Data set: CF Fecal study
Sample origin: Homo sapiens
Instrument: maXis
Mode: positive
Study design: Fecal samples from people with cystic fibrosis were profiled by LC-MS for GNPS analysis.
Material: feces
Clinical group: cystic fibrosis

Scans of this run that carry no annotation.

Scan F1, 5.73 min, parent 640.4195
134.0595, 965; 135.0616, 72
152.0707, 999; 153.0729, 137
313.2720, 123; 314.2732, 67
395.2160, 40; 597.2664, 41
599.2847, 63; 618.2832, 48
619.2823, 65; 637.4579, 67
638.4402, 66; 640.4230, 183

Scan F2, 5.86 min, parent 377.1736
163.0258, 70; 173.0347, 74
176.9948, 71; 189.0325, 153
201.0331, 108; 215.0446, 79
217.0446, 94; 219.0405, 73
257.0982, 81; 295.1462, 80
313.1594, 553; 314.1617, 79
315.1577, 175; 377.1746, 999

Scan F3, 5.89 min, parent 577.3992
162.0784, 27; 467.2755, 26
540.3128, 38; 577.3995, 999

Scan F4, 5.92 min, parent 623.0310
248.9206, 152; 269.9433, 146
291.9386, 165; 331.9506, 242
353.9610, 155; 393.9716, 341
413.9806, 212; 415.9707, 195
455.9870, 539; 475.9954, 316
477.9897, 284; 540.0075, 610
558.0169, 318; 623.0300, 999

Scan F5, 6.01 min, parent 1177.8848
195.1377, 42; 339.2690, 290
340.2717, 70; 357.2821, 999
357.9005, 71; 358.2840, 853
359.2854, 120; 375.2897, 382
376.2924, 87; 767.5811, 42
785.5941, 882; 786.5976, 747
787.5984, 336; 788.6009, 57

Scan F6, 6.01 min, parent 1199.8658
415.2835, 999; 416.2855, 275
417.2881, 42; 433.2917, 94
434.2948, 21; 807.5751, 531
808.5773, 265; 809.5795, 54

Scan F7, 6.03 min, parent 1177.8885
195.1382, 69; 243.2111, 63
321.2581, 68; 339.2695, 468
340.2716, 117; 357.2816, 999
357.9087, 78; 358.2851, 843
359.2861, 254; 375.2906, 642
376.2929, 150; 785.5947, 941
786.5980, 841; 787.6003, 519

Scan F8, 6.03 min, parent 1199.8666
415.2838, 999; 416.2861, 263
417.2874, 43; 433.2930, 107
434.2942, 29; 807.5750, 531
808.5783, 233; 809.5795, 75

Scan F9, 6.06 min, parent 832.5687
155.0103, 147; 215.1793, 50
229.0464, 67; 299.2571, 484
300.2603, 129; 357.2773, 136
358.2811, 59; 379.2201, 55
422.2646, 58; 438.3544, 50
439.3522, 129; 440.2762, 999
441.2723, 307; 442.2708, 75

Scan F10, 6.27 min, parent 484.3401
107.0833, 59; 136.0743, 64
145.1025, 224; 150.0912, 108
161.1303, 90; 187.1477, 188
199.1519, 103; 216.1394, 76
220.1703, 73; 227.1825, 75
314.2663, 145; 406.3122, 85
466.3383, 97; 484.3413, 999

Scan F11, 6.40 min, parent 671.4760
175.1440, 81; 337.2029, 56
339.2486, 155; 341.2895, 50
353.2311, 78; 355.2157, 389
356.2194, 96; 357.1898, 98
373.2259, 999; 374.2325, 162
375.2169, 82; 391.2379, 250
671.4766, 823

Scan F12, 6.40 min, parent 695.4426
267.0572, 110; 343.1624, 294
345.1589, 153; 361.1709, 314
362.1778, 116; 363.1704, 160
377.1674, 101; 379.1824, 964
380.1852, 254; 381.1797, 457
383.1766, 122; 397.1917, 364
399.1917, 156; 695.4410, 999

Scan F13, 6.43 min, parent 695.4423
253.0391, 114; 339.2503, 176
343.1616, 396; 345.1562, 189
361.1717, 388; 362.1712, 89
363.1670, 146; 379.1833, 999
380.1834, 197; 381.1797, 452
382.1823, 86; 383.1792, 136
397.1928, 275; 399.1916, 91

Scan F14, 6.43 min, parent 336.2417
111.1208, 309; 119.0901, 178
121.1052, 181; 133.0989, 260
137.1333, 399; 235.2452, 309
263.2339, 218; 281.2502, 999
282.2515, 246; 299.2574, 702
317.1367, 249

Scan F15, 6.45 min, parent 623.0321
155.0089, 655; 211.0358, 267
248.9125, 288; 292.9288, 288
331.9501, 445; 393.9714, 327
413.9753, 344; 415.9782, 301
455.9878, 371; 475.9904, 699
477.9910, 273; 540.0048, 559
558.0135, 330; 623.0275, 999

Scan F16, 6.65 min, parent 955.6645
187.1488, 113; 203.1807, 66
405.3163, 159; 406.3196, 62
423.3254, 502; 424.3283, 147
425.3377, 113; 433.3080, 57
451.3219, 107; 469.3318, 999
470.3332, 341; 471.3367, 69
487.3399, 212; 488.3441, 75

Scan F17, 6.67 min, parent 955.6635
191.1440, 88; 201.1659, 152
213.1639, 156; 221.1500, 97
405.3111, 136; 423.3267, 659
424.3269, 244; 425.3451, 101
441.3350, 201; 451.3254, 194
469.3309, 999; 470.3354, 388
487.3435, 492; 488.3457, 97

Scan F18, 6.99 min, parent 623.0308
291.9432, 236; 331.9533, 306
353.9627, 237; 393.9698, 462
413.9817, 393; 415.9714, 419
455.9841, 310; 457.9846, 228
475.9955, 429; 477.9930, 490
540.0069, 999; 558.0144, 306
620.3690, 297; 623.0312, 888

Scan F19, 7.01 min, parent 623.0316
134.0619, 176; 152.0712, 142
287.9518, 123; 329.9583, 159
331.9532, 209; 393.9693, 135
413.9732, 167; 415.9721, 143
455.9915, 117; 475.9948, 221
477.9925, 319; 540.0048, 448
558.0197, 340; 623.0335, 999

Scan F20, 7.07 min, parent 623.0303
123.9994, 168; 289.9391, 318
331.9536, 217; 373.9665, 184
393.9697, 392; 413.9734, 396
415.9711, 389; 455.9930, 285
475.9935, 234; 477.9890, 450
539.2583, 271; 540.0052, 700
558.0153, 314; 623.0314, 999

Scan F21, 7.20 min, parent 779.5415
293.2099, 178; 294.2128, 51
295.2230, 497; 296.2316, 55
503.3573, 38; 504.3543, 46
507.3065, 999; 508.3107, 445
509.3201, 50; 522.3445, 48
525.3121, 190; 526.3193, 43

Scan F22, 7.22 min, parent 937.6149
453.2976, 999; 454.3008, 278
455.3066, 67; 467.3153, 25
485.3275, 24; 502.3484, 23
507.3055, 357; 508.3103, 117
509.3137, 38; 525.3157, 36
937.6162, 76

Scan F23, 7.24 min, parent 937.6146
229.0517, 99; 453.2957, 999
453.3607, 99; 454.2995, 159
464.2859, 119; 467.3130, 76
468.3109, 124; 468.3481, 229
469.2954, 87; 471.3472, 214
502.3512, 90; 507.3071, 251
508.3099, 102; 937.6119, 95

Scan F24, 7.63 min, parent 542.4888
133.1045, 30; 161.1292, 33
182.1526, 90; 200.1642, 786
201.1678, 175; 308.2950, 35
326.3068, 54; 383.3612, 29
400.3845, 41; 499.3502, 35
510.3536, 27; 539.3404, 27
540.3687, 127; 542.4876, 999

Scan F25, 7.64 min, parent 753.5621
316.3181, 38; 317.2080, 898
317.3203, 61; 318.2118, 394
319.2237, 68; 321.1851, 54
321.2394, 999; 322.2444, 219
323.2459, 31; 455.3130, 872
456.3160, 305; 457.3174, 86

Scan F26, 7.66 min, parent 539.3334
121.0978, 101; 147.0854, 100
149.0983, 127; 182.1533, 208
185.1309, 87; 198.9733, 83
200.1639, 999; 201.1708, 136
299.2531, 81; 326.3071, 126
468.3128, 82; 499.3457, 123
537.3678, 81; 539.3288, 243

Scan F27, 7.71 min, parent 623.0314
121.0997, 193; 291.9409, 237
329.9588, 281; 331.9523, 193
359.2952, 197; 393.9696, 360
399.2898, 170; 413.9721, 317
455.9862, 250; 475.9880, 311
477.9921, 328; 540.0059, 758
558.0164, 339; 623.0344, 999

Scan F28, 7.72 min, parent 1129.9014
149.1327, 57; 195.1386, 58
249.1852, 52; 263.2003, 50
323.2736, 79; 341.2851, 214
359.2967, 999; 360.2987, 336
361.3022, 44; 735.5923, 106
736.5948, 45; 753.6056, 432
754.6079, 323; 755.6085, 74

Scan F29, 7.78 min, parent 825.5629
273.2194, 44; 274.2321, 34
393.2359, 35; 393.2966, 68
394.2977, 51; 395.2690, 55
433.3329, 122; 455.3131, 999
456.3150, 437; 457.3181, 96
458.3144, 43; 825.5637, 55

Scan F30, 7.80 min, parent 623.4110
134.0597, 999; 152.0705, 520
159.1200, 162; 189.1673, 155
246.9190, 196; 289.9425, 194
351.9634, 189; 413.9779, 223
453.3284, 164; 475.9881, 168
477.9892, 183; 540.0060, 486
558.0190, 265; 623.4113, 200

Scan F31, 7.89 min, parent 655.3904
263.0656, 117; 265.0593, 85
275.0636, 170; 277.0606, 126
341.1417, 114; 357.1418, 89
359.1565, 999; 360.1574, 354
361.1527, 587; 362.1548, 145
363.1513, 141; 377.1658, 99
653.3899, 162; 655.3845, 263

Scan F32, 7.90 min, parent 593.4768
96.0871, 64; 113.0955, 60
137.1296, 76; 147.1152, 108
149.1310, 71; 163.1443, 59
243.2082, 81; 261.2191, 55
279.2328, 999; 280.2357, 156
297.2422, 389; 298.2454, 79
575.4619, 89; 593.4793, 150

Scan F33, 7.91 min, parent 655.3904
95.0843, 98; 135.1165, 146
277.2194, 108; 279.2339, 92
319.2214, 119; 355.1229, 117
359.1559, 999; 360.1563, 179
361.1523, 533; 362.1594, 138
363.1499, 170; 379.1605, 102
653.3876, 383; 655.3957, 414

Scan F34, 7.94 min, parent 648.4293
211.0371, 34; 228.0500, 34
291.2296, 33; 319.2223, 152
320.2250, 34; 347.2505, 35
350.1732, 33; 351.1634, 160
351.2548, 54; 352.1640, 47
353.2656, 999; 354.2665, 179
369.1714, 39; 648.4373, 139

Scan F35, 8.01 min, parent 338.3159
254.2908, 48; 268.2997, 658
269.3054, 194; 336.2551, 48
338.3172, 999

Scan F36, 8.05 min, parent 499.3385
159.1128, 80; 163.1538, 52
497.3596, 49; 499.3388, 999

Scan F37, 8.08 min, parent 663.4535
263.2367, 92; 279.2314, 76
343.1609, 255; 345.1758, 999
346.1788, 219; 347.1737, 444
348.1761, 112; 349.1696, 81
361.1694, 67; 363.1880, 354
364.1914, 88; 365.1863, 169
645.4434, 74; 663.4525, 969

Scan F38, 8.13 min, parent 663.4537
279.2302, 109; 323.2552, 153
343.1619, 316; 344.1611, 80
345.1766, 934; 346.1822, 175
347.1733, 379; 348.1757, 103
349.1729, 137; 363.1883, 325
365.1846, 166; 366.2063, 325
645.4431, 115; 663.4523, 999

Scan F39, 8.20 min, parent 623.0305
319.2236, 91; 321.2421, 172
322.2374, 121; 323.2560, 999
324.2575, 116; 325.2619, 125
393.9659, 100; 455.9837, 99
475.9921, 99; 477.9914, 121
540.0046, 482; 558.0131, 172
620.4069, 101; 623.0295, 539

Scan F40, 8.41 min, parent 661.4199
263.0618, 105; 343.1605, 281
345.1581, 143; 347.1580, 117
361.1721, 387; 363.1683, 266
365.1691, 136; 379.1830, 999
380.1854, 191; 381.1787, 773
382.1813, 156; 383.1791, 385
659.4227, 902; 661.4210, 726

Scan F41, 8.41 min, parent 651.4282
193.0117, 27; 333.1488, 42
351.1618, 88; 352.1732, 30
353.1768, 322; 354.1814, 65
356.3544, 34; 369.1806, 106
370.1863, 97; 371.1871, 969
372.1906, 290; 373.1864, 37
649.4311, 47; 651.4273, 999

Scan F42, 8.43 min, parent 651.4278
285.0802, 34; 291.0894, 35
351.1624, 66; 351.2498, 47
353.1774, 251; 354.1759, 95
369.1848, 116; 370.1888, 74
371.1889, 999; 371.2474, 37
372.1899, 238; 373.1915, 57
649.4384, 65; 651.4276, 704

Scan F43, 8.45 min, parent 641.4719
122.0591, 54; 215.1844, 66
220.0366, 172; 274.0709, 85
281.2451, 76; 321.2410, 58
343.2215, 999; 344.2247, 337
345.2076, 104; 361.1811, 99
621.4626, 65; 641.4651, 77

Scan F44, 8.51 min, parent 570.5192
182.1530, 101; 200.1650, 750
201.1684, 123; 331.2034, 41
354.3376, 98; 355.3402, 60
371.3546, 56; 471.3440, 45
533.2690, 44; 553.4296, 45
570.5189, 999

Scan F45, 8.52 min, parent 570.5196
99.0932, 43; 177.0528, 50
182.1539, 125; 200.1656, 999
201.1673, 206; 271.2410, 76
354.3362, 79; 355.3353, 81
357.2703, 62; 423.2012, 36
570.5203, 786

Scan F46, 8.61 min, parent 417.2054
215.0854, 72; 241.1019, 82
297.1643, 867; 298.1661, 168
299.1625, 429; 325.1585, 226
326.1634, 95; 327.1577, 95
343.1695, 333; 344.1703, 73
345.1702, 200; 399.1943, 122
401.1928, 102; 417.2058, 999

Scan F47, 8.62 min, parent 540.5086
113.0933, 30; 159.0986, 52
170.1541, 924; 171.1592, 64
354.3424, 86; 381.1671, 29
411.3947, 86; 412.3979, 29
417.1876, 52; 428.4214, 56
540.5095, 999

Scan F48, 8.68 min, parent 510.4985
112.1111, 39; 127.1092, 52
142.0254, 52; 147.1198, 40
184.1697, 781; 185.1736, 142
310.3116, 100; 367.3734, 48
384.4002, 63; 510.4979, 999

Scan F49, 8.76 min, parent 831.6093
377.2672, 999; 378.2703, 199
379.2695, 23; 477.3331, 108
478.3356, 30

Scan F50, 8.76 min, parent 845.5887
95.0824, 20; 377.2664, 999
378.2682, 231; 379.2704, 38
393.2947, 22; 491.3126, 182
491.3721, 21; 492.3188, 32

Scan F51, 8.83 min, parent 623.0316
204.9727, 201; 249.9942, 221
289.9419, 237; 290.9228, 271
309.9481, 290; 331.9545, 245
349.9610, 227; 393.9718, 275
413.9761, 362; 475.9992, 406
477.9888, 647; 540.0046, 999
558.0168, 247; 623.0299, 939

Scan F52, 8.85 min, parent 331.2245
213.0303, 88; 331.2241, 999

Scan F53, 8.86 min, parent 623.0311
277.2158, 431; 290.9276, 264
309.9566, 483; 341.1437, 447
342.1475, 339; 343.1422, 568
344.1430, 514; 345.1391, 715
413.9805, 323; 455.9827, 618
475.9910, 480; 477.9800, 296
540.0021, 978; 623.0326, 999

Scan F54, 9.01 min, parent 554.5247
104.1059, 58; 127.1103, 105
184.0714, 357; 184.1691, 999
185.1720, 137; 186.1717, 53
242.2828, 66; 258.1056, 67
354.3347, 113; 355.3413, 80
428.4201, 51; 552.4020, 179
552.5093, 70; 554.5245, 756

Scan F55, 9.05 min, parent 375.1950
137.0574, 75; 178.0025, 56
187.0551, 59; 193.0061, 60
201.0679, 119; 259.0722, 59
263.0883, 62; 295.1460, 61
297.1615, 107; 299.1620, 200
300.1686, 56; 357.1888, 136
359.1844, 137; 375.1963, 999

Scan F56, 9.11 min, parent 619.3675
206.9726, 396; 233.1501, 342
287.9512, 336; 341.1459, 999
342.1465, 559; 343.1461, 606
359.1550, 826; 362.1575, 352
415.9791, 613; 475.9952, 597
477.9888, 609; 540.0071, 339
541.0054, 349; 558.0198, 361

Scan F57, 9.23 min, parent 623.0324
109.1017, 223; 279.2274, 213
293.2266, 179; 373.9608, 225
393.9727, 344; 395.9679, 240
413.9718, 220; 415.9692, 458
455.9945, 225; 457.9806, 194
477.9907, 297; 540.0048, 607
541.0096, 235; 623.0261, 999

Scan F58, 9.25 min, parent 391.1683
146.9866, 68; 149.0217, 106
158.9842, 51; 166.0874, 51
173.0000, 56; 175.0220, 51
183.0243, 82; 197.0031, 66
197.0335, 54; 209.0345, 72
217.0056, 63; 251.0770, 51
373.1573, 51; 391.1690, 999

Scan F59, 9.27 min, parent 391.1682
117.0667, 82; 120.0783, 107
143.0863, 69; 145.9977, 92
149.0239, 96; 158.9874, 113
174.9804, 79; 195.0230, 79
197.0385, 82; 211.0157, 72
223.0150, 83; 239.0475, 74
305.1292, 96; 391.1673, 999

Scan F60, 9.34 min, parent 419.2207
299.1786, 536; 300.1847, 160
301.1784, 276; 309.0760, 254
327.1726, 144; 329.1732, 167
345.1847, 396; 346.1883, 156
347.1826, 215; 365.1389, 155
401.2104, 184; 402.2128, 88
403.2083, 151; 419.2216, 999

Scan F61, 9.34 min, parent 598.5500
182.1525, 144; 200.0817, 69
200.1654, 919; 201.1682, 116
217.1878, 104; 298.2430, 74
333.2338, 134; 339.2899, 80
364.3599, 103; 382.3643, 159
578.5151, 59; 596.4813, 53
596.5268, 57; 598.5517, 999

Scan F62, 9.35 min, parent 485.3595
111.1146, 83; 187.1485, 91
189.1658, 73; 193.0063, 89
207.2185, 112; 215.1425, 66
225.2216, 77; 243.2280, 114
405.3182, 110; 437.3485, 79
482.5445, 66; 483.3440, 165
483.3809, 158; 485.3592, 999

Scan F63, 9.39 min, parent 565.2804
168.1371, 88; 182.1607, 84
184.1704, 85; 213.1620, 48
448.2239, 68; 493.3022, 102
506.2711, 64; 507.2351, 88
508.2425, 48; 528.9796, 65
530.9776, 55; 533.2568, 67
535.2354, 112; 565.2801, 999

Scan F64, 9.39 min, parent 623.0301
269.9369, 183; 287.9514, 211
331.9509, 334; 393.9730, 629
413.9780, 480; 416.9651, 224
455.9865, 193; 475.9894, 312
477.9909, 560; 540.0035, 882
558.0204, 355; 620.4892, 191
620.5254, 182; 623.0324, 999

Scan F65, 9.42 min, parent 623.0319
191.1411, 315; 279.2285, 318
294.2562, 357; 311.2537, 561
331.9551, 427; 339.2885, 576
393.9696, 557; 413.9769, 505
415.9734, 581; 475.9885, 413
540.0090, 840; 558.0187, 569
620.4486, 342; 623.0341, 999

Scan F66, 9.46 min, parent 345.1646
145.0072, 66; 159.0228, 50
163.0165, 67; 177.0322, 39
215.0845, 46; 247.2421, 37
265.2514, 57; 297.1633, 245
298.1670, 71; 299.1613, 126
300.1626, 36; 325.1581, 112
343.1686, 999; 345.1680, 463

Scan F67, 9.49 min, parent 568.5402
113.0950, 24; 170.1543, 879
171.1570, 93; 211.0436, 41
241.2288, 19; 382.3688, 59
550.5255, 20; 551.5186, 28
568.5398, 999

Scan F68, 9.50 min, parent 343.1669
145.0066, 74; 149.0024, 83
161.0171, 36; 187.0552, 67
199.0550, 48; 215.0856, 70
229.1038, 37; 241.1006, 55
297.1648, 200; 298.1648, 68
299.1596, 99; 325.1594, 95
327.1557, 43; 343.1687, 999

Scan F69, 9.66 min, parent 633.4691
171.1109, 45; 215.1779, 30
299.2474, 30; 335.2169, 51
345.1601, 33; 631.4455, 77
633.4691, 999

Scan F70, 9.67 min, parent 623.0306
333.9496, 210; 337.2698, 243
343.1607, 999; 344.1661, 328
345.1548, 325; 393.9698, 412
413.9745, 237; 415.9726, 261
455.9862, 202; 477.9898, 310
540.0068, 646; 541.0040, 210
558.0120, 366; 623.0322, 792

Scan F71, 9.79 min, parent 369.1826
135.1165, 81; 142.9894, 83
149.1335, 94; 185.0387, 154
203.1780, 76; 213.0697, 131
214.0703, 77; 215.0646, 64
255.1209, 59; 305.2469, 63
323.1779, 178; 324.1859, 85
325.1786, 126; 369.1836, 999

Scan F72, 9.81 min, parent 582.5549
182.1544, 92; 184.1698, 963
185.1718, 156; 280.3033, 69
382.3694, 64; 383.3749, 56
397.3649, 228; 456.4673, 65
477.3291, 61; 564.5394, 48
565.5336, 76; 566.5477, 42
580.5367, 39; 582.5546, 999

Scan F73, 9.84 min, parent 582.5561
127.1136, 53; 182.1551, 37
184.1697, 999; 185.1729, 100
382.3643, 57; 383.3742, 31
397.3675, 20; 439.4293, 36
565.5352, 27; 566.5438, 31
580.5311, 26; 582.5560, 910

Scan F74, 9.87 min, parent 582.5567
127.1126, 41; 184.1700, 999
185.1730, 95; 382.3682, 51
383.3683, 22; 456.4498, 30
564.5385, 23; 565.5391, 25
582.5568, 662

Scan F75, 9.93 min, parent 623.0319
268.9893, 145; 289.9413, 198
331.9573, 148; 339.2899, 205
351.9600, 215; 393.9679, 224
413.9750, 204; 455.9818, 198
475.9932, 324; 477.9876, 267
540.0062, 705; 558.0184, 152
620.5106, 147; 623.0316, 999

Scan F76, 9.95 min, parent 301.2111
109.0994, 83; 123.1153, 44
159.1360, 36; 222.2275, 52
239.2364, 46; 240.2424, 176
257.2461, 237; 258.2506, 999
259.2529, 112; 260.2565, 36
275.2598, 86; 276.2602, 143
299.1413, 51; 301.2119, 193

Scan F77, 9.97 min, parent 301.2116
109.1029, 40; 123.1134, 45
150.1381, 61; 187.1659, 57
239.2341, 66; 240.2398, 252
241.2434, 58; 257.2461, 301
258.2508, 999; 259.2531, 194
275.2571, 85; 276.2615, 227
299.2701, 52; 301.2113, 224

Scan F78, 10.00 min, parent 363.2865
363.2866, 999; 363.3444, 25

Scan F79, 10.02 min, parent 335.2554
133.0747, 88; 292.2598, 63
315.2724, 70; 333.2929, 106
335.2562, 999

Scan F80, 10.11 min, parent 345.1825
137.0045, 55; 145.0073, 83
159.0210, 82; 179.0487, 74
187.0528, 122; 201.0714, 98
215.0849, 62; 299.1801, 258
300.1833, 61; 301.1782, 224
305.2469, 72; 327.1769, 89
329.1714, 71; 345.1846, 999

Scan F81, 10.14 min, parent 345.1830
145.0069, 157; 151.0164, 64
159.0225, 94; 187.0530, 78
201.0704, 153; 215.0841, 113
299.1804, 566; 300.1823, 70
301.1768, 153; 305.2458, 297
306.2489, 71; 327.1755, 106
329.1742, 63; 345.1853, 999

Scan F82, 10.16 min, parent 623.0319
331.9518, 269; 339.2877, 307
351.9636, 270; 393.9698, 530
413.9743, 325; 415.9702, 255
439.3585, 317; 455.9852, 288
475.9939, 512; 477.9891, 514
540.0052, 999; 558.0171, 501
603.5325, 213; 623.0294, 952

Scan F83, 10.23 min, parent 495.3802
213.1471, 54; 493.4264, 59
495.3799, 999

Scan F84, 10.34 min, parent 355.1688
145.1026, 124; 147.1192, 75
148.9992, 70; 161.1322, 89
167.9843, 71; 184.0301, 73
193.0110, 64; 195.0080, 75
203.1773, 60; 205.0287, 99
213.0692, 132; 287.1056, 72
289.1020, 72; 355.1701, 999

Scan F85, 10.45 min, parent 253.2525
95.0844, 999

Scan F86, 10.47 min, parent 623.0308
125.9890, 136; 185.9444, 160
331.9547, 268; 339.2883, 999
340.2935, 195; 391.9647, 106
393.9702, 218; 417.3536, 122
455.9908, 147; 477.9943, 208
540.0063, 516; 558.0108, 186
603.5374, 170; 623.0316, 584

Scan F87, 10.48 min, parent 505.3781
145.0273, 74; 165.0996, 53
177.0556, 213; 457.2909, 80
475.3394, 53; 505.3795, 999

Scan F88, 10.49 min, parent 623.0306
248.9142, 138; 270.0009, 157
287.9479, 224; 331.9503, 166
339.2888, 999; 393.9730, 170
415.9706, 219; 455.9845, 165
476.9933, 146; 540.0061, 553
558.0164, 184; 603.5349, 455
620.4644, 158; 623.0306, 519

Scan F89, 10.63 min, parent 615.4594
129.0693, 50; 163.1496, 51
242.2823, 93; 313.2707, 70
314.2789, 70; 337.2326, 218
338.2379, 102; 357.2765, 145
613.4833, 223; 615.4601, 999

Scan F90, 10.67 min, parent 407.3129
305.2468, 85; 407.3142, 999

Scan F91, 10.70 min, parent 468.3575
165.0938, 194; 166.0951, 96
305.2895, 44; 465.4269, 70
466.4348, 202; 466.5333, 58
468.3574, 999
